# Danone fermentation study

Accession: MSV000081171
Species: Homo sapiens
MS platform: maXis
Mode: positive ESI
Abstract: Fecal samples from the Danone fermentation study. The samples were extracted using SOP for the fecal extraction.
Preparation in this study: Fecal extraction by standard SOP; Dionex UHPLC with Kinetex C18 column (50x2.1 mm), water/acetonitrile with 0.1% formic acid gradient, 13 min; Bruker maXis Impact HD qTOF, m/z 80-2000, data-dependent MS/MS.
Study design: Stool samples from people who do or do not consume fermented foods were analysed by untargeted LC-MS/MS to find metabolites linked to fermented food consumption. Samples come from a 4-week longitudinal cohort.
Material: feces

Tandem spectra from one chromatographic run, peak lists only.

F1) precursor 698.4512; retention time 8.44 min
mz,intensity
87.0440,24
184.0748,4
200.1228,8
229.1439,9
231.1588,3
241.1053,3
287.1800,3
311.2947,4
313.2045,3
337.1041,3
477.3312,3
649.4009,3
661.4631,3
675.4655,7
675.9526,4
676.4398,5
679.5829,3
695.5067,4
695.9703,43
696.4760,30
696.5698,3
698.4541,100

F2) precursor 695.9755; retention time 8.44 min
mz,intensity
81.0308,16
87.0438,100
175.1317,10
221.2018,9
229.1406,11
261.1686,9
319.2166,9
337.1049,14
371.2344,12
374.2513,10
459.3000,11
475.2990,16
631.4534,10
675.4547,13
675.9611,10
676.4548,9
692.4048,9
693.4631,19
693.5098,21
693.9954,24
694.4485,9
695.9752,88

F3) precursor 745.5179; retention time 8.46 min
mz,intensity
81.0306,25
99.0799,24
101.0958,24
115.0757,33
117.0905,71
175.1306,35
186.1260,23
215.1463,43
233.1743,33
243.1580,18
244.1658,32
273.1871,51
302.2095,25
389.2491,30
447.2937,30
505.3346,39
621.4227,28
679.4590,21
743.1837,24
743.5242,26
743.8682,28
745.5145,100

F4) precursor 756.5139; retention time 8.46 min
mz,intensity
87.0458,6
117.0923,11
215.1440,7
233.1705,6
244.1679,20
302.2067,7
331.2062,11
331.7281,6
337.1082,6
361.2594,6
387.2397,8
389.2509,12
445.2303,13
447.2875,11
505.3358,12
561.3624,6
563.3759,10
621.4078,7
679.4504,11
754.0393,17
754.5351,17
756.5105,100

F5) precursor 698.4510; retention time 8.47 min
mz,intensity
81.0305,6
87.0442,20
157.1011,2
157.1205,2
175.1330,2
184.0741,8
200.1229,7
203.1312,4
229.1404,4
258.1614,5
286.2044,2
287.1847,2
316.2041,2
320.2163,2
337.1027,2
675.3781,2
675.4504,3
675.9501,2
695.4871,2
695.9752,49
696.4752,32
698.4509,100

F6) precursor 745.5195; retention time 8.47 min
mz,intensity
99.0812,26
101.0962,18
115.0756,26
117.0895,37
157.1248,23
175.1339,19
186.1234,18
233.1762,28
243.1599,26
302.2061,17
389.2577,19
447.3005,15
505.3339,17
525.3538,17
563.3811,18
679.4610,25
737.5120,27
742.5045,35
742.9933,30
743.1950,18
743.5323,32
745.5155,100

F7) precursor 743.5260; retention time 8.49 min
mz,intensity
87.0436,53
99.0802,39
101.0967,52
115.0745,63
117.0911,99
175.1320,100
186.1251,72
243.1490,37
273.1895,55
304.2211,37
371.2370,44
387.2369,61
389.2477,42
447.2949,58
496.3287,51
505.3332,64
554.3720,44
563.3789,62
621.4250,58
679.4554,63
719.5035,37
737.5021,65

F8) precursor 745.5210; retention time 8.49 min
mz,intensity
99.0801,18
117.0905,47
157.1224,14
175.1315,23
185.1175,19
186.1244,15
215.1417,13
233.1725,12
273.1875,18
389.2487,14
496.3307,12
503.3146,12
505.3322,18
525.8505,16
679.4603,19
737.5040,24
742.4957,76
742.9955,58
743.5186,48
743.8634,29
744.0163,15
745.5151,100

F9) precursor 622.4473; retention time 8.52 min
mz,intensity
195.0746,3
200.1693,4
208.0897,3
222.1878,2
260.1283,3
264.1837,3
307.2757,2
310.2078,3
337.1131,4
338.3495,3
522.3984,7
573.3530,3
590.4255,2
604.4326,3
604.5503,3
605.4399,4
619.3674,10
619.4360,8
620.3826,5
620.4360,9
620.5179,3
622.4451,100

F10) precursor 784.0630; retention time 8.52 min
mz,intensity
117.0906,84
148.0053,16
157.1196,26
175.1323,64
184.0711,22
299.7311,21
302.2025,16
337.1085,25
445.2294,19
447.3100,22
464.2841,30
487.3207,22
505.3388,17
621.4030,20
737.4954,18
777.5507,19
780.4590,19
780.5384,43
781.5062,21
781.5785,31
782.5266,41
784.0601,100

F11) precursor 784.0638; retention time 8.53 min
mz,intensity
81.0312,22
87.0459,30
117.0920,48
175.1313,11
186.1210,14
233.1774,22
244.1664,23
273.1920,13
302.7098,13
313.1948,11
337.1043,16
389.2479,17
447.2923,21
487.3220,12
503.3350,12
505.3301,21
563.3802,19
621.4144,16
737.5121,15
781.4695,18
781.5876,28
784.0646,100

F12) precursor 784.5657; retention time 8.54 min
mz,intensity
81.0304,10
99.0813,12
117.0899,40
175.1338,27
233.1750,21
273.1835,15
302.2048,10
389.2459,10
429.2787,10
447.2886,13
448.3011,10
464.2830,11
505.3458,11
563.3810,26
621.4108,19
679.4645,15
680.4746,13
737.4993,11
775.5399,13
781.5792,11
782.0983,11
784.5713,100

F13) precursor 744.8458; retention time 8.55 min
mz,intensity
81.0298,10
99.0817,12
117.0924,15
175.1317,14
331.2190,11
383.2656,13
447.2947,15
467.3038,11
496.3403,10
505.3408,14
525.3458,11
525.8560,11
621.4248,16
679.4637,11
737.4932,22
738.5298,9
741.4927,17
741.9948,19
742.4993,59
743.0001,64
743.1904,30
744.8461,100

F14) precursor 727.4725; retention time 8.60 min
mz,intensity
81.0313,6
87.0441,33
99.0802,9
101.0980,4
108.0845,4
115.0751,9
117.0905,12
137.1092,7
157.1203,8
175.1329,12
176.1389,5
195.1517,4
195.8072,3
215.1458,3
229.1413,4
233.1755,7
337.1013,3
447.2893,3
704.4710,4
724.9936,54
725.4949,38
727.4724,100

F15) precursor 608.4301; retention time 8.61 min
mz,intensity
115.0757,6
117.0911,5
149.1278,4
166.1217,3
177.1194,4
193.0674,3
235.1622,3
250.0743,5
272.6983,4
278.1036,6
292.1443,3
337.1049,4
532.4241,5
573.3381,4
586.2604,4
591.4246,3
605.2535,3
605.3966,4
605.5289,4
605.7285,4
606.5131,5
608.4342,100

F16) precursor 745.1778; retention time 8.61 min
mz,intensity
81.0317,5
115.0762,5
117.0889,9
175.1351,6
186.1210,8
302.2073,5
325.2168,6
409.2644,5
438.2865,6
447.3020,6
467.3109,6
525.3474,6
621.4222,5
737.4995,11
737.8478,5
738.5002,5
741.9931,6
742.5071,10
742.9940,8
743.1920,17
743.5174,20
745.1801,100

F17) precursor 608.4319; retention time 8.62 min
mz,intensity
99.0810,10
117.0902,12
135.1184,6
149.1289,8
175.1233,6
176.1454,6
198.0766,8
215.1174,8
233.1795,8
264.1841,6
291.2220,11
292.1175,9
325.2095,6
365.1427,8
369.2087,7
437.4667,6
549.4425,8
605.3644,10
605.4341,7
606.4102,10
606.4857,12
608.4329,100

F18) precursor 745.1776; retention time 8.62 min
mz,intensity
99.0816,7
117.0920,4
175.1320,9
186.1253,5
233.1707,3
247.8261,4
389.2484,5
409.2675,6
409.7725,5
438.2945,5
447.2996,6
505.3357,7
525.3597,5
621.4185,4
679.4599,8
737.5090,6
738.5054,4
742.0009,5
742.5028,7
743.1950,14
743.5272,16
745.1818,100

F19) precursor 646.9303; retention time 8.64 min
mz,intensity
87.0431,3
99.0802,2
175.1362,4
233.1842,3
337.1046,100
338.1074,9
371.2451,3
429.2783,3
478.2575,2
603.2997,2
623.4207,5
643.4073,2
643.4327,3
643.4739,3
643.9401,8
644.4514,5
644.4894,6
644.9579,2
646.9308,30

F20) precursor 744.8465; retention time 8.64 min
mz,intensity
99.0800,13
117.0908,10
175.1342,10
233.1725,6
267.1827,8
305.8741,7
306.2044,6
325.2186,9
363.9141,6
389.2514,7
447.2933,14
467.3135,11
467.8116,6
496.8373,6
505.3416,7
563.3774,6
679.4669,8
737.5103,11
741.8752,6
742.4807,6
743.1905,31
744.8426,100

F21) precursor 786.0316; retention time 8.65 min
mz,intensity
99.0795,7
117.0888,9
175.1338,10
186.1275,10
215.1454,7
231.1553,7
233.1735,7
273.1886,8
331.2244,7
365.1379,15
445.2763,9
447.2905,11
505.3394,10
561.3625,8
621.4248,9
679.4690,8
737.5039,7
777.5378,7
783.0593,13
783.5656,17
784.0653,47
786.0337,100

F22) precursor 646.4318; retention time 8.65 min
mz,intensity
99.0789,5
115.0764,4
117.0543,3
117.0913,4
157.1190,4
177.1203,6
206.1419,3
235.1640,4
257.8430,3
337.0009,3
337.1054,100
338.1028,5
478.3856,3
479.2268,3
483.3779,3
623.9460,3
643.4878,17
643.6212,3
643.9518,22
644.4557,11
644.4998,9
646.4277,40

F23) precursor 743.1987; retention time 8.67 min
mz,intensity
87.0436,61
99.0809,52
101.0941,40
117.0909,62
175.1339,65
233.1730,42
267.1789,50
291.2144,34
306.2768,46
325.2187,49
409.2666,52
438.2887,67
447.2932,32
467.3052,37
496.3255,30
505.3413,54
563.3690,36
679.4488,39
737.4976,100
739.5154,41
740.5519,41
741.5464,51

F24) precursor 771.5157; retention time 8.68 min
mz,intensity
87.0435,7
117.0923,10
159.1376,9
175.1332,12
186.1237,6
203.1286,6
233.1758,6
243.1586,9
244.1675,7
273.1816,7
302.2096,6
447.2928,8
505.3311,6
563.3783,7
719.4904,7
737.4999,8
748.5198,5
749.0291,6
750.0151,5
769.0392,19
769.5408,20
771.5139,100

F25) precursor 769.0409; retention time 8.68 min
mz,intensity
87.0427,34
101.0961,24
115.0775,25
117.0932,31
175.1375,21
195.1474,38
244.1622,32
273.1916,39
287.1860,26
337.1081,29
390.2580,21
413.8311,26
417.2363,22
466.2963,37
748.5251,33
749.0097,28
765.1807,22
765.5582,25
766.5248,22
766.5876,25
767.0585,26
769.0466,100

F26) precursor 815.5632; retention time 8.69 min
mz,intensity
99.0810,6
101.0958,3
115.0726,3
117.0918,8
175.1341,5
233.1756,4
264.2678,2
273.1830,3
291.2191,2
302.2023,4
337.1007,2
389.2502,5
409.2673,4
447.2919,3
505.3433,3
554.3798,3
679.4515,3
680.4644,2
737.4830,3
813.0892,17
813.5845,18
815.5633,100

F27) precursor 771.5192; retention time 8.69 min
mz,intensity
87.0449,9
99.0832,4
115.0765,8
117.0908,12
157.1211,5
175.1355,5
186.1290,5
215.1469,4
229.1427,4
316.1968,4
563.3756,8
603.4042,6
621.4150,4
679.4560,8
719.4927,5
737.4962,6
748.5147,12
768.4984,4
768.5964,5
769.0369,18
769.5436,29
771.5187,100

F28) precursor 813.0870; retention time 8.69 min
mz,intensity
115.0758,19
117.0889,33
157.1259,18
175.1337,54
233.1771,22
234.1791,17
291.2142,19
331.2333,20
389.2543,32
447.2932,28
448.3092,18
505.3383,20
525.3372,20
563.3744,17
621.4167,22
670.4575,22
737.4999,25
795.5449,19
810.5035,22
810.5960,25
811.1039,30
813.0858,100

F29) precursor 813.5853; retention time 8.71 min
mz,intensity
99.0786,21
101.0964,11
117.0911,27
157.1208,19
175.1318,23
186.1254,18
233.1727,17
264.2682,18
305.8767,14
337.1060,16
365.1320,14
389.2596,11
447.2988,20
505.3289,28
563.3795,23
621.4269,12
679.4583,12
777.5356,11
795.5323,13
811.1131,11
811.5978,13
813.5822,100

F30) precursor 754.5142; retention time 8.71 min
mz,intensity
87.0439,70
99.0795,14
115.0749,9
184.0685,7
197.1127,10
203.1276,21
233.1760,11
247.8316,8
261.1736,8
337.1008,36
417.2498,7
446.3322,8
458.3044,7
495.3161,7
563.3738,8
733.5037,7
734.4697,7
750.5089,7
751.5444,19
752.0419,16
752.5543,13
754.5139,100

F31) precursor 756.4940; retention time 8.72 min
mz,intensity
81.0300,4
87.0433,15
88.0479,2
99.0796,3
117.0897,5
200.1204,3
229.1408,3
287.1985,2
337.1063,14
338.1087,4
339.1212,2
371.2376,2
417.2513,2
445.2387,4
704.4641,3
733.4907,6
733.9868,4
753.4919,2
753.5536,3
754.0164,30
754.5208,22
756.4962,100

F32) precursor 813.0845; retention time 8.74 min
mz,intensity
115.0770,10
117.0890,19
175.1308,16
186.1245,10
244.1650,14
273.1860,16
313.2021,9
331.2122,14
360.2511,9
389.2533,17
447.2957,21
505.3362,16
563.3731,19
621.4190,16
622.4202,11
679.4531,19
737.5042,14
795.5416,19
805.0814,10
810.5997,8
811.1031,8
813.0845,100

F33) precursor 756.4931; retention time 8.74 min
mz,intensity
87.0447,20
117.0903,6
175.1313,2
200.1183,3
203.1280,3
229.1436,2
258.1656,5
261.1711,2
337.1040,9
338.1093,3
365.1407,2
417.2449,2
445.2400,5
475.2912,3
704.4769,2
733.4985,4
733.9976,4
752.5276,3
753.0576,2
754.0123,20
754.5178,27
756.4938,100

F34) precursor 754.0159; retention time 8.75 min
mz,intensity
81.0305,13
87.0436,71
99.0814,15
145.0872,5
203.1308,10
229.1413,6
258.1594,7
287.1978,5
337.1009,24
361.2654,6
487.3199,8
533.3297,5
704.4669,7
733.4911,16
733.9998,9
734.4891,8
737.5190,6
750.5050,8
750.5442,7
751.5250,28
752.0397,27
754.0155,100

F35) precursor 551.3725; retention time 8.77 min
mz,intensity
99.0831,6
117.0916,11
142.9388,12
175.0915,5
175.1344,8
233.1866,8
244.1615,9
247.8306,12
253.1989,5
273.6993,7
282.2922,7
299.1758,7
302.7064,6
323.2115,5
389.2508,11
433.2977,5
447.3025,10
495.3657,5
527.8340,5
531.3712,6
549.3372,7
551.3733,100

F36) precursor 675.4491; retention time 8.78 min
mz,intensity
90.9496,4
158.1250,6
175.1324,6
179.0854,3
203.1279,4
206.1390,7
235.1642,6
251.1552,3
299.2551,6
337.1044,72
338.1098,7
357.2832,6
365.1364,100
366.1422,28
536.5372,4
537.4935,4
633.3368,4
653.8694,3
672.4661,7
672.9714,15
673.4612,14
675.4495,60

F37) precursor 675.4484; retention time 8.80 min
mz,intensity
99.0802,5
115.0766,3
117.0894,3
157.1234,7
171.1358,3
175.1338,3
206.1416,3
243.0968,3
299.2553,4
337.0689,3
337.1074,33
338.1115,4
357.2771,6
365.1368,100
366.1421,12
631.4046,3
631.4342,3
632.4081,3
658.5115,3
672.9734,9
673.4680,10
675.4496,55

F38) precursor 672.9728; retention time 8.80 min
mz,intensity
87.0440,45
117.0930,24
157.1232,23
264.1801,26
299.2562,22
308.2633,22
333.1831,18
358.2765,19
365.1396,38
631.4125,21
633.5992,19
652.4627,23
668.1687,19
669.3516,20
669.4402,28
669.6169,23
669.9303,58
670.4926,31
670.9023,19
671.2902,24
671.4399,18
672.9700,100

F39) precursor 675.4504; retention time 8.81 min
mz,intensity
87.0443,3
101.0692,3
117.0902,3
157.1221,4
246.1865,3
264.1854,5
275.2011,3
299.2632,4
333.2072,3
337.1047,49
338.1077,6
357.2948,3
365.0785,4
365.1362,100
366.1371,13
429.2814,4
537.4988,3
672.4758,3
672.9784,13
673.4631,12
673.5182,6
675.4493,60

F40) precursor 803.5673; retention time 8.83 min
mz,intensity
81.0306,19
99.0796,30
101.0953,27
115.0749,33
117.0920,51
175.1322,40
186.1225,18
215.1454,46
233.1733,28
244.1665,31
273.1866,43
302.2115,23
302.7071,17
331.2272,32
389.2574,19
447.2928,28
563.3725,18
621.4227,19
679.4655,20
800.5405,100
801.0410,86
801.5369,63

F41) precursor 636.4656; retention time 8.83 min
mz,intensity
81.0709,4
101.0735,3
133.0847,4
137.0690,5
149.1340,4
173.9671,5
186.0908,3
186.1207,3
191.0482,5
264.2570,3
311.2898,3
325.1966,10
326.1992,5
337.1037,6
344.3371,5
411.3808,4
551.4529,7
575.4295,3
618.5925,9
634.0869,4
634.4255,7
636.4615,100

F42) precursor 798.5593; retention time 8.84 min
mz,intensity
87.0415,29
115.0766,55
117.0906,91
157.1227,44
159.1432,33
175.1401,36
176.1389,40
233.1725,100
234.1781,30
291.2190,56
301.2096,48
331.2319,29
365.1376,31
445.2722,31
505.3477,37
744.8456,43
745.1907,47
745.5034,35
777.5402,51
795.4867,39
795.5403,63
798.5539,77

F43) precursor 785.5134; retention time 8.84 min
mz,intensity
81.0291,6
87.0438,21
175.1428,8
185.1186,5
200.1210,7
203.1279,10
233.1666,5
243.1594,5
258.1346,5
258.1657,5
316.2080,5
345.2236,5
445.2390,12
466.3146,5
476.8734,4
502.2500,4
762.4990,6
762.5445,4
783.0380,36
783.5412,47
783.8951,5
785.5188,100

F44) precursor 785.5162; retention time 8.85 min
mz,intensity
81.0318,4
87.0438,31
99.0792,5
101.0940,3
115.0769,4
175.1314,3
200.1229,5
203.1277,5
258.1676,5
316.2103,4
365.1362,3
417.2442,3
466.2986,3
733.5049,4
762.5186,5
763.0138,8
763.5014,3
781.6059,3
782.5076,4
783.0381,31
783.5411,37
785.5147,100

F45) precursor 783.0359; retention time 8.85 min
mz,intensity
87.0437,71
115.0749,14
117.0907,13
157.1205,11
184.0748,12
203.1259,10
229.1474,16
245.2290,9
258.1560,11
365.1411,9
380.7635,9
480.2790,22
762.5231,22
763.0169,22
763.5178,11
765.4990,10
779.0140,13
779.5155,26
780.4910,12
780.5460,24
781.0579,33
783.0410,100

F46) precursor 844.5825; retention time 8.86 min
mz,intensity
81.0333,3
117.0917,13
175.1329,6
365.1338,13
366.1344,3
389.2518,3
505.3384,4
684.6498,5
685.6724,3
738.5121,3
840.9099,3
841.0701,4
841.1168,5
841.2397,4
841.5849,8
841.6743,3
841.8853,3
841.9525,4
842.0997,18
842.2241,4
842.6064,15
844.5818,100

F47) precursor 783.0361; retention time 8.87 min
mz,intensity
81.0311,12
87.0430,100
88.0460,8
115.0774,15
117.0917,16
200.1195,24
203.1215,23
233.1776,14
313.2079,9
406.2696,9
464.2905,13
475.2929,11
762.5201,23
763.0053,10
763.5156,18
778.8674,10
779.5169,16
779.9567,11
780.5170,15
780.5695,36
781.0664,19
783.0369,84

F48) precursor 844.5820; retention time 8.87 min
mz,intensity
81.0304,4
99.0826,3
117.0918,5
175.1324,6
186.1236,3
244.1681,3
365.1351,6
505.3499,3
563.3804,3
679.4510,3
807.9994,3
833.6067,4
840.5751,3
840.6351,3
841.0972,3
841.2383,4
841.5944,8
841.9183,3
842.1148,13
842.2474,4
842.6023,23
844.5816,100

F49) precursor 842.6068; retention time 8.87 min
mz,intensity
81.0305,11
87.0431,33
101.0953,12
117.0911,45
175.1340,29
233.1775,20
234.1797,12
337.1085,14
365.1439,25
366.1389,18
505.3398,14
563.3679,12
679.4708,15
684.6578,16
737.5012,19
777.5494,14
839.5798,30
839.6913,21
840.2560,22
840.6129,16
840.9119,12
842.6072,100

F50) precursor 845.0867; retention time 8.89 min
mz,intensity
117.0917,7
186.1227,2
215.1423,2
233.1755,2
244.1664,2
365.1366,3
389.2524,2
447.3021,2
505.3387,2
563.3889,3
621.4130,2
684.6439,3
737.5050,2
795.5424,2
841.2305,3
841.5799,4
841.9142,4
842.1061,18
842.2469,2
842.6080,20
843.1138,11
845.0847,100

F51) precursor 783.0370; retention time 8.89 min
mz,intensity
81.0308,12
87.0446,100
101.0938,10
115.0747,7
117.0903,9
145.0869,7
200.1224,10
203.1280,9
233.1768,8
446.2423,7
461.3138,7
733.4832,7
734.4989,7
762.4476,6
762.5103,29
763.0036,19
763.5251,18
779.5043,14
780.4583,7
780.5551,13
781.0604,26
783.0350,83

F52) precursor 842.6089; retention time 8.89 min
mz,intensity
117.0904,35
175.1334,29
233.1775,25
291.2151,18
337.1012,16
365.1415,32
429.2893,16
447.2935,18
505.3318,22
563.3773,35
564.3913,17
621.4246,20
677.4458,16
679.4760,15
680.4572,21
737.4996,26
795.5381,23
838.5806,19
839.5682,40
839.6500,20
840.6198,23
842.6019,100

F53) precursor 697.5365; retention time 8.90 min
mz,intensity
81.0327,2
87.0441,3
99.0787,3
101.0693,2
117.0930,2
157.1206,3
267.3059,2
284.2667,2
323.2582,3
324.2589,3
337.1012,2
337.2336,2
381.2165,2
396.2246,2
397.2712,2
412.2891,2
414.3002,2
415.3118,2
695.4879,2
695.5499,2
695.6106,2
697.5408,100

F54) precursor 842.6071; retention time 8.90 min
mz,intensity
117.0914,34
157.1199,14
175.1304,20
233.1714,11
331.2167,9
365.1389,14
389.2529,9
447.2885,23
505.3371,32
563.3843,14
621.4191,21
622.4200,16
679.4660,20
737.5057,20
795.5473,10
796.5488,10
834.0864,11
839.5845,16
840.2650,14
840.8631,10
841.1001,9
842.6099,100

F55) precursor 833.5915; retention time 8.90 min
mz,intensity
81.0316,21
99.0796,20
115.0765,22
117.0900,100
118.0942,19
175.1323,68
186.1224,26
215.1451,21
233.1730,45
244.1620,31
270.7112,15
273.1866,36
302.2091,38
389.2485,16
447.2925,16
505.3351,19
563.3726,19
621.4247,15
622.4178,14
679.4760,14
737.4979,15
795.5502,24

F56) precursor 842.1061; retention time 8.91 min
mz,intensity
99.0793,11
115.0753,10
117.0907,28
157.1042,11
175.1325,13
186.1225,8
233.1728,14
331.2114,10
371.2439,13
389.2483,15
390.2469,10
447.2944,22
505.3350,26
561.3722,10
563.3727,29
621.4196,31
679.4518,19
737.4968,10
795.5402,24
833.5895,11
834.6014,10
842.1060,100

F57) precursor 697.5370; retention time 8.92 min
mz,intensity
87.0476,15
99.0785,11
102.0743,7
115.0784,7
117.0876,10
123.1203,6
157.1229,19
184.0740,7
233.1733,9
265.1873,7
295.2036,8
333.1523,6
357.2859,12
395.2935,5
397.4344,6
415.3061,16
517.3853,6
694.5854,9
695.3743,7
695.5190,21
695.9802,13
697.5428,100

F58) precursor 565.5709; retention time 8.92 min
mz,intensity
81.0316,4
117.0892,6
175.1333,7
186.1264,5
233.1689,4
244.1674,4
248.1577,5
281.2958,24
282.2804,100
283.2805,22
299.3047,18
300.3132,8
309.3252,13
310.3108,86
311.3148,18
327.3380,13
380.2465,6
409.2703,6
562.3358,5
563.3729,4
563.4250,4
565.5681,84

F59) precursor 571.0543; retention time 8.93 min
mz,intensity
81.0693,8
247.8284,5
261.1094,10
282.2774,7
283.2825,13
286.8576,8
310.3132,7
311.3136,9
312.3187,7
319.1906,4
389.2544,12
400.7452,5
467.3091,7
505.3170,5
552.4997,8
563.3751,10
567.6024,6
568.5791,7
569.2036,5
569.3752,5
569.4379,6
571.0526,100

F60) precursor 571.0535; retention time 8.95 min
mz,intensity
81.0203,4
115.0754,4
117.0923,3
157.1029,5
175.0958,4
186.1252,10
215.1440,8
227.8113,4
244.1678,5
247.8343,5
283.2827,10
305.8846,4
306.2062,4
312.3199,3
380.2466,5
438.2802,5
505.3396,4
568.3920,5
568.5723,4
569.0529,3
569.2524,3
571.0535,100

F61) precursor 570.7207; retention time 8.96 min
mz,intensity
81.0304,5
175.1282,4
186.1015,3
273.1915,7
282.2796,4
283.2846,13
301.3126,4
302.2053,4
310.3166,3
311.3137,11
312.3211,13
313.2021,5
328.3457,4
331.2076,3
380.2386,4
383.2094,3
389.2465,5
447.2929,7
567.5709,12
568.4397,3
568.5699,7
570.7183,100

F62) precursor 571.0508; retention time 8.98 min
mz,intensity
81.0302,6
117.0657,3
186.1270,4
244.1683,5
282.2832,7
283.2799,11
284.2627,3
284.2853,4
302.2086,4
311.3126,14
312.3168,4
331.2149,6
337.1055,5
389.2471,6
505.3431,4
563.3702,4
567.5702,9
567.8686,3
568.5724,4
569.0722,4
569.2507,7
571.0530,100

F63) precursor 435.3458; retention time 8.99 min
mz,intensity
89.0568,6
98.9840,9
135.1174,5
140.0724,5
155.0093,5
159.0065,5
191.0282,8
191.1071,6
193.0797,5
281.0242,5
335.0330,6
349.1234,6
366.1363,5
373.2409,6
379.2606,5
401.4909,6
433.2567,5
433.4115,5
435.3430,100
